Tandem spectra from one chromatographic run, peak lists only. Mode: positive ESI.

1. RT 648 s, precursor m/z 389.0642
Ion m/z,Relative
116.9689,295
134.9794,49
152.9893,22
195.0366,999
371.0544,181
389.0636,60

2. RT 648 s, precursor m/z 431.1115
Ion m/z,Relative
116.9682,195
134.9790,39
195.0362,801
237.0831,999
431.1077,64

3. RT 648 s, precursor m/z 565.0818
Ion m/z,Relative
116.9680,32
195.0361,262
268.9487,32
310.9971,51
329.0060,140
353.0436,30
371.0538,999
565.0817,81

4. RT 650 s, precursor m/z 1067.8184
Ion m/z,Relative
116.9684,46
184.0735,51
195.0362,999
237.0840,56
606.5622,31
872.6957,107
873.7070,619
879.7867,25
883.7821,45
905.8109,50
909.7841,315

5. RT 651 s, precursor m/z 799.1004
Ion m/z,Relative
217.0179,544
393.0373,36
411.0453,999
587.0548,49
605.0759,240
799.0973,124

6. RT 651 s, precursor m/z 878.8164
Ion m/z,Relative
239.2375,34
265.2530,52
267.2687,26
341.3050,22
549.4861,45
551.5013,152
575.6682,26
577.5140,955
578.5245,121
579.5286,820
603.6115,25
604.5352,56
605.5446,999
607.5580,84
861.7851,72
875.9965,57
878.8074,519

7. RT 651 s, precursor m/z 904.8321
Ion m/z,Relative
265.2530,82
339.2896,45
341.3055,32
575.5008,69
577.5140,489
603.5287,842
604.5468,107
605.5436,999
606.5846,65
606.9527,66
607.1591,94
607.3532,55
607.5400,86
631.5604,504
633.5792,77
887.7993,220
901.9271,72
904.8219,524

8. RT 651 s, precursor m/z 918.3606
Ion m/z,Relative
265.2530,86
577.5151,248
601.5185,60
602.5180,140
603.5286,549
604.5368,513
605.5438,420
607.1620,55
612.8842,53
613.8909,478
614.8868,60
617.5506,395
618.5549,999
619.5585,234
620.5662,132
631.5620,269
633.5792,74
918.3478,507

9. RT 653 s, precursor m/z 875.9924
Ion m/z,Relative
575.5016,565
576.5042,999
577.5157,215
578.5195,346
601.5171,198
602.5206,446
603.5320,238
604.5349,467
690.6425,58
858.7586,140
872.9791,21

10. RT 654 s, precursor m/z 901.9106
Ion m/z,Relative
601.5159,545
602.5191,999
603.5317,274
604.5347,496
866.7596,29
884.7726,190
898.9019,20

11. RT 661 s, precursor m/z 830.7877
Ion m/z,Relative
184.0735,20
263.2315,10
517.4548,9
531.5093,19
531.5358,11
533.5267,457
535.5481,53
557.5292,39
559.5422,300
574.4779,11
650.6396,32
668.6412,12
689.6428,63
812.6913,26
813.7731,60
830.7896,999

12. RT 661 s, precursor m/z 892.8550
Ion m/z,Relative
59.0630,38
549.4912,45
563.5024,24
577.5184,868
579.5319,123
580.5400,29
591.5338,488
592.5356,119
593.5492,999
604.5391,48
605.5488,415
607.5570,28
619.5656,983
621.5803,67
857.7041,24
875.8032,38
881.7570,47
889.9699,25

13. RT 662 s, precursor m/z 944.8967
Ion m/z,Relative
59.0628,96
573.4886,41
575.5020,64
589.5190,30
601.5166,393
603.5345,232
615.5341,35
617.5494,400
619.5667,65
629.5469,79
631.5636,349
645.5805,999
647.5958,450
659.6012,28
671.5966,34
673.6096,75
927.8328,118
941.8475,22

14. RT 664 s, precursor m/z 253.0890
Ion m/z,Relative
59.0632,458
88.9378,24
114.9521,28
116.9683,754
134.9787,62
152.9884,31
195.0361,999
253.0896,114

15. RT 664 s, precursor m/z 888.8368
Ion m/z,Relative
573.4879,52
575.5014,48
587.5339,22
589.5494,999
591.5673,520
601.5164,106
603.5319,251
615.5513,51
617.5829,262
703.6537,40
871.8047,202

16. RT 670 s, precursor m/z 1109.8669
Ion m/z,Relative
116.9687,39
195.0356,862
253.0889,40
790.5997,31
810.7427,20
873.7015,29
881.7496,17
964.8284,28
1074.9261,18
1109.8665,999

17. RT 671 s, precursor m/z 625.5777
Ion m/z,Relative
116.9685,39
195.0371,199
237.0851,331
238.0808,22
267.2667,47
341.2997,92
341.3088,111
431.1102,147
607.5635,999
607.6052,105

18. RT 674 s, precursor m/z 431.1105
Ion m/z,Relative
116.9679,187
134.9773,34
195.0358,715
237.0825,999
431.1097,91

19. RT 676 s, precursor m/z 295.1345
Ion m/z,Relative
116.9687,610
134.9785,69
152.9895,26
195.0357,999
196.0399,41
237.0830,963
295.1357,36

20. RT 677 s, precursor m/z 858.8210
Ion m/z,Relative
184.0746,80
263.2338,21
265.2433,30
559.5441,333
561.4811,23
561.5583,570
563.5683,20
585.5576,82
587.4991,28
587.5770,94
601.5081,19
738.5790,45
763.5135,27
798.5757,19
841.7302,24
841.7880,53
856.0592,17
858.8237,999

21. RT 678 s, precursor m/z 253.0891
Ion m/z,Relative
59.0633,461
88.9369,25
114.9537,27
116.9686,728
134.9785,70
152.9893,30
195.0366,999
253.0903,99

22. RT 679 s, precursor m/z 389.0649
Ion m/z,Relative
116.9681,271
134.9783,42
195.0362,999
371.0540,184
389.0645,60

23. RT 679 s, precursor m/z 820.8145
Ion m/z,Relative
195.0360,133
196.0397,26
237.2219,25
521.4547,198
521.5266,96
523.4672,94
547.4700,570
547.5380,376
548.4724,46
549.4861,999
549.5569,345
561.5632,27
575.4991,272
575.5704,72
577.5149,51
603.5247,27
762.5923,44
803.7518,22

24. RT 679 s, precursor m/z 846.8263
Ion m/z,Relative
184.0721,30
547.4702,459
547.5411,295
549.4834,257
549.5551,305
573.4860,324
573.5598,166
574.4883,25
575.5024,999
575.5748,252
601.5184,76
661.6104,361
788.6097,31
829.7234,98

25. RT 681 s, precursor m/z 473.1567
Ion m/z,Relative
116.9678,183
134.9791,48
152.9871,29
195.0357,904
237.0835,999
279.0944,120
473.1602,149

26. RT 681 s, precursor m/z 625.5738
Ion m/z,Relative
116.9650,52
195.0362,253
221.0864,32
237.0825,408
238.0848,25
341.3029,198
371.0535,78
431.1044,50
431.1219,45
545.3996,51
605.6637,27
607.5682,999
625.5787,20

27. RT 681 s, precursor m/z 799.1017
Ion m/z,Relative
217.0176,603
393.0356,23
411.0458,999
587.0624,43
605.0737,327
799.1005,185

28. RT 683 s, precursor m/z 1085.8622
Ion m/z,Relative
116.9684,46
134.9743,22
195.0356,970
237.0800,36
253.0879,47
547.4913,23
812.7058,28
812.7964,56
814.7662,21
840.8336,21
891.7073,29
891.8235,99
990.7054,39
1050.7574,24
1069.0476,32
1082.3269,32
1085.8597,999

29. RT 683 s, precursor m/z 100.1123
Ion m/z,Relative
53.0414,20
55.0575,999
83.0880,669
100.1148,539

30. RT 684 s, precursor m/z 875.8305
Ion m/z,Relative
59.0621,31
575.5016,510
576.5055,999
577.5161,142
578.5193,275
601.5163,165
602.5205,334
603.5332,192
604.5364,438
689.6402,47
690.6462,566
858.7586,109

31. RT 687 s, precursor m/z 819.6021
Ion m/z,Relative
116.9681,45
184.0735,79
195.0354,999
520.4539,92
521.4551,56
522.4531,152
547.4698,339
548.4752,808
573.4711,45
574.4808,66
574.5010,69
575.4930,56
576.5034,147
634.5906,525
704.6800,82
761.5906,418
802.6809,61
819.6020,712

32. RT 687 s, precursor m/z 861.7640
Ion m/z,Relative
533.5334,27
534.5318,28
561.5577,509
562.5615,999
563.5746,81
564.5778,149
587.5721,66
588.5774,131
589.5892,121
590.5237,22
590.5939,270
676.6287,116
844.8123,66
861.7657,238

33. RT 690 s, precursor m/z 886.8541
Ion m/z,Relative
59.0639,15
184.0735,28
263.2325,17
265.2550,13
561.5588,27
575.5008,44
587.5036,46
587.5766,320
589.5228,32
589.5874,556
601.5214,34
603.5355,15
613.5861,18
615.5392,16
615.5963,30
689.6340,19
869.8250,74
886.8537,999

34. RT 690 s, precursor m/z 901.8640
Ion m/z,Relative
59.0629,22
601.5170,446
602.5204,999
603.5319,223
604.5352,416
884.7740,134

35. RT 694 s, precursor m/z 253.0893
Ion m/z,Relative
59.0630,446
88.9375,23
114.9529,24
116.9685,740
134.9788,63
152.9896,26
195.0360,999
253.0889,87

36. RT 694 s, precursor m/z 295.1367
Ion m/z,Relative
116.9682,581
134.9785,66
152.9894,25
195.0358,999
196.0399,52
237.0826,988

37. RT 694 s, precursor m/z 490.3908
Ion m/z,Relative
83.0895,55
100.1126,886
116.9672,44
116.9773,44
117.9706,48
195.0360,447
196.0385,217
217.0197,94
237.0784,342
238.0846,512
238.0995,229
254.0867,64
296.1432,209
432.1145,105
432.1382,63
455.3374,65
455.3616,72
490.3892,999

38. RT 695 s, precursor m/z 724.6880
Ion m/z,Relative
83.0887,78
100.1135,999
323.2261,99
324.2360,66
341.2461,34
508.9635,41
603.0278,45
609.5532,45
647.5598,94
664.5200,147
664.9985,111
681.4627,101
681.5024,80
689.4580,80
689.5618,64
706.7208,49
707.4376,49
707.4866,54

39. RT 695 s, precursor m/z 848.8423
Ion m/z,Relative
547.4723,20
548.4745,28
549.4858,732
549.5575,194
551.5013,146
575.5009,999
575.5713,193
576.5042,66
577.5159,700
577.5903,85
603.5345,97
663.6205,40
831.7374,43

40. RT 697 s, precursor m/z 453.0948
Ion m/z,Relative
217.0175,320
259.0641,999
453.0906,257

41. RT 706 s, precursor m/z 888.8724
Ion m/z,Relative
59.0632,42
533.5257,51
561.5580,53
575.4979,25
589.5165,155
589.5898,877
591.5336,42
591.6091,34
601.5187,35
603.5323,75
615.6022,26
617.6205,244
703.6562,178
871.8481,40
888.8687,999

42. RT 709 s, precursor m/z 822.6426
Ion m/z,Relative
523.4702,71
548.4734,15
549.4849,507
550.4901,25
551.5013,212
577.5171,89
822.6389,999

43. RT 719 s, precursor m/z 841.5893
Ion m/z,Relative
184.0774,20
217.0172,481
259.0669,21
411.0461,34
453.0992,30
647.5578,847
656.5683,37
779.5944,19
781.5714,18
783.5793,20
841.5830,999

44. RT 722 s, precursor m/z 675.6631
Ion m/z,Relative
360.3513,174
640.6276,999
658.6375,22
675.6629,75

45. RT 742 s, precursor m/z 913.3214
Ion m/z,Relative
59.0626,6
607.8557,17
608.8579,221
609.8642,238
610.8704,229
611.8793,127
612.8805,83
613.8848,37
614.8939,7
826.5577,13
826.5775,20
830.7293,30
831.7203,20
831.7717,8
853.5695,10
855.7176,9
869.7208,11
913.3184,999

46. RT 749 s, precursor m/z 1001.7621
Ion m/z,Relative
101.1316,23
116.9653,81
195.0346,999
504.3528,34
837.7073,182
853.5676,22
853.7346,198
858.7419,22
916.4719,46
938.5496,69
938.5683,77
938.5948,46
941.5722,454
941.6208,116
962.8528,70
1001.7585,469

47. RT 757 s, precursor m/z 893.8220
Ion m/z,Relative
59.0629,65
577.5165,13
578.5220,20
592.5367,18
593.5438,21
594.5542,38
606.5447,14
619.5605,13
620.5715,33
699.4965,19
811.6096,16
811.6649,11
828.6575,43
834.6071,14
835.6718,15
858.7041,46
876.7189,16
893.8244,999

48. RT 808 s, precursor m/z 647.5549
Ion m/z,Relative
195.0370,7
217.0187,78
217.1084,9
259.0641,149
411.0470,19
453.0929,153
454.1004,13
587.2212,6
647.5564,999

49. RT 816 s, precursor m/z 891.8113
Ion m/z,Relative
59.0632,70
589.5172,12
591.5402,9
592.5204,9
592.5393,32
603.5236,11
604.5329,26
605.5452,15
618.5575,12
706.6686,19
750.5791,16
804.5303,21
804.5596,98
809.6454,50
831.5610,10
874.6342,9
888.9398,13
891.8070,999

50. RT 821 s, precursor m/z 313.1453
Ion m/z,Relative
59.0628,100
91.0549,777
105.0288,193
149.0231,999
187.0336,74
193.0020,36
205.0854,230
226.9867,80
239.0692,43
256.0981,52
266.0839,41
267.0866,43
269.0348,237
285.1032,41
295.0886,154
296.1935,142
296.2309,100
313.1418,386

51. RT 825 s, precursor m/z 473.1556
Ion m/z,Relative
116.9683,165
134.9784,30
195.0356,850
237.0830,999
279.0930,108
473.1589,174

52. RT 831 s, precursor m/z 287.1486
Ion m/z,Relative
59.0621,285
104.9913,203
106.9659,231
113.0596,497
116.9680,786
128.9530,156
139.0051,186
146.9142,154
150.9552,137
166.9632,249
194.9971,177
227.0409,368
252.2026,436
270.1463,150
270.2141,526
270.2450,234
270.2807,351
287.1504,999

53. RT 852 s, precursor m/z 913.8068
Ion m/z,Relative
59.0628,58
543.3054,8
543.3193,7
544.3105,25
631.3434,10
719.4540,7
825.5531,7
826.5691,162
853.5642,17
913.7933,999

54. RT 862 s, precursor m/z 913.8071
Ion m/z,Relative
59.0627,55
543.3069,28
544.3192,14
630.3254,6
630.3455,6
719.4448,6
825.5660,10
826.5722,179
850.4871,18
853.5637,42
913.7960,999

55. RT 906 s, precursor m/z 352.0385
Ion m/z,Relative
59.0636,27
146.8727,189
148.8886,247
195.0358,56
232.9165,28
232.9831,999
237.0824,36
250.9934,128
291.9547,35
292.0179,88
293.0037,745
311.0149,81
335.2243,26
335.2773,23
352.0421,138

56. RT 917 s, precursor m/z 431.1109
Ion m/z,Relative
116.9680,170
134.9784,32
195.0357,702
237.0831,999
431.1110,82

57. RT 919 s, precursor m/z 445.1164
Ion m/z,Relative
147.0677,104
195.0356,312
217.0173,306
251.1552,93
280.9759,121
296.9855,120
298.9831,113
304.9023,87
320.9387,101
324.9921,130
338.9756,100
341.0175,999
384.9561,88
385.0236,310
387.1037,89
429.0848,369
436.7793,132
445.1180,471

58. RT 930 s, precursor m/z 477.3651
Ion m/z,Relative
59.0631,940
116.9669,127
195.0359,999
217.0180,441
223.0244,330
238.9990,121
259.0605,126
263.0942,169
269.0351,384
283.2239,153
314.9830,127
345.0939,266
357.0029,320
372.9380,151
372.9831,126
416.9725,398
417.0494,797
460.2762,167

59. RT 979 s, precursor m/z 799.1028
Ion m/z,Relative
217.0179,585
393.0321,26
411.0458,999
587.0625,47
605.0752,306
799.1004,179

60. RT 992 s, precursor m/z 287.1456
Ion m/z,Relative
59.0628,163
104.9930,120
106.9648,125
113.0610,413
116.9685,460
128.9542,96
139.0045,138
146.9113,115
166.9641,142
166.9926,222
193.0053,122
194.9971,164
227.0295,199
252.2041,256
270.2148,397
270.2490,102
270.2798,373
287.1495,999

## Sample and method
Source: Mus musculus
Study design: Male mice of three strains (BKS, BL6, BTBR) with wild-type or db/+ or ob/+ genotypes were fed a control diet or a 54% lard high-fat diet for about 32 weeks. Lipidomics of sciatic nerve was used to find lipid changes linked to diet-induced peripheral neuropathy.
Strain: BTBR
Genotype: ob/+ heterozygote
Time: 36 weeks of age
Method: QTOF positive mode
Material: sciatic nerve
Treatment: control diet
Dataset: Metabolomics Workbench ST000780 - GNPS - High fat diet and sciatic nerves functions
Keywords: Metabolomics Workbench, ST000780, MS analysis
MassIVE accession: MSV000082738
